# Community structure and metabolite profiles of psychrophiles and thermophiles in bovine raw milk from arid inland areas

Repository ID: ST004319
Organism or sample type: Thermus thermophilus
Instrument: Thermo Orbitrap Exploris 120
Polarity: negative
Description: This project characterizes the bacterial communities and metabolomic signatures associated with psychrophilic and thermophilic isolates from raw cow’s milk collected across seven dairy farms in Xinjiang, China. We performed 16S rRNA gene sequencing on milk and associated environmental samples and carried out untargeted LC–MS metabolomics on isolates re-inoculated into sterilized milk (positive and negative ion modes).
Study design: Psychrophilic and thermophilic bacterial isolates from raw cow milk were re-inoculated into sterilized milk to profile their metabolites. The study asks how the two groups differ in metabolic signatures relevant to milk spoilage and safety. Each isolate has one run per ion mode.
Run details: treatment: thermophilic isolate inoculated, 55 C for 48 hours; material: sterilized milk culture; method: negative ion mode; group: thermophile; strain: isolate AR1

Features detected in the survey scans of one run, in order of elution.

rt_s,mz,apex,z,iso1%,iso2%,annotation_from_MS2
390,599.3142,2.2e5,1,40,-,
391,965.2138,6.4e6,1,32,7,
391,853.1840,1.5e6,-,-,-,
391,791.1826,3.7e5,1,31,-,
391,955.1844,2.4e5,1,40,36,
391,773.0546,2.2e5,1,22,64,
392,247.1707,8.9e5,1,17,-,
392,271.2283,2.6e5,-,-,-,
392,855.1935,3.4e5,1,26,-,
392,543.1362,2.8e5,1,41,-,
392,917.1965,1.7e6,1,44,17,
392,100.9339,9.3e5,-,-,-,
393,223.0287,5.2e5,-,-,-,
393,598.3169,4.5e5,-,-,-,
393,279.2334,1.9e5,-,-,-,
394,233.9886,6.8e5,1,11,54,
394,373.0457,3.8e5,1,31,19,
394,360.2760,2.4e5,-,-,-,
394,981.2088,1.4e6,1,45,13,
394,457.2121,1.0e6,1,30,15,
394,199.1706,7.6e5,1,13,-,
394,447.1831,5.3e5,1,33,46,
394,474.2023,4.7e5,1,45,15,
394,419.0512,3.9e5,1,32,20,
394,411.2064,3.1e5,1,31,-,
395,393.1957,9.5e5,1,28,10,
395,353.2125,2.4e6,1,27,4,C23H29O3-
395,295.2283,2.8e6,1,19,2,C18H31O3-
396,269.2490,2.4e5,-,-,-,
396,597.3150,9.3e5,-,-,-,
396,371.0664,7.7e5,1,27,17,
396,727.1710,3.1e5,-,-,-,
397,100.9339,8.5e5,-,-,-,
397,135.8950,5.3e5,-,-,-,
397,791.1835,2.8e5,-,-,-,
398,327.2546,2.0e5,-,-,-,
398,132.9005,2.2e5,-,-,-,
399,134.8949,4.1e6,-,-,-,
399,855.1954,3.2e5,1,36,-,
399,136.8919,1.3e6,-,-,-,
399,443.2476,4.3e5,1,32,-,
399,415.2318,2.8e5,1,35,-,
400,919.2082,3.9e5,-,-,-,
401,299.2597,1.4e6,1,22,-,
401,983.2201,2.5e5,1,35,-,
401,477.3052,2.3e5,1,39,-,
401,953.1934,1.9e5,-,-,-,
402,403.3070,4.8e5,1,27,-,
402,165.0411,1.4e7,1,4,7,
402,149.0098,1.2e6,-,-,-,
402,387.0977,9.5e5,1,32,20,
402,433.1034,9.5e5,1,30,18,
402,620.4263,2.7e5,-,-,-,
403,166.0407,1.5e6,1,10,-,
403,269.2127,3.5e5,-,-,-,
403,423.0746,2.9e5,1,35,60,
403,477.3626,2.1e6,1,32,-,
403,465.3051,1.5e6,1,33,-,
404,619.4223,6.5e5,-,-,-,
404,769.4398,2.6e5,1,47,-,
404,647.4326,2.0e5,1,45,-,
404,398.3724,1.9e5,-,-,-,
404,475.3470,2.5e5,-,-,-,
404,371.2446,2.3e5,-,-,-,
404,604.4273,1.8e5,-,-,-,
405,369.1595,4.0e6,1,24,12,
405,425.1976,2.6e5,-,-,-,
405,368.2475,4.4e5,-,-,-,
405,205.1601,4.0e5,-,-,-,
405,858.6241,4.0e5,-,-,-,
405,283.1710,2.0e5,-,-,-,
405,374.2918,3.3e5,1,34,-,
406,680.4427,5.0e5,1,43,-,
406,633.4384,4.2e5,-,-,-,
406,806.5865,2.6e5,-,-,-,
406,802.5630,2.4e5,-,-,-,
406,716.5249,2.4e5,-,-,-,
406,985.2002,1.9e5,-,-,-,
406,472.2413,1.9e5,-,-,-,
406,479.3208,8.7e5,1,30,-,
406,295.2284,1.3e6,1,19,-,
406,371.2233,5.4e5,1,26,-,
406,445.2222,4.6e5,-,-,-,
406,700.5308,3.6e5,1,28,-,
406,606.4426,3.2e5,1,39,-,
406,593.3362,3.0e5,1,41,-,
406,705.4713,2.3e5,-,-,-,
407,250.1453,1.7e6,1,16,-,
407,735.5291,6.4e5,-,-,-,
407,397.3692,6.2e5,-,-,-,
407,589.3435,3.6e5,1,39,-,
407,547.3298,2.8e5,1,51,-,
407,588.4312,2.7e5,-,-,-,
407,325.2178,2.2e5,-,-,-,
407,592.3692,1.3e6,1,36,-,
407,311.2023,8.6e5,1,24,-,
407,831.6609,5.7e5,-,-,-,
407,725.4996,3.5e5,-,-,-,
408,576.4316,2.2e6,-,-,-,
408,551.3424,2.1e6,1,33,7,
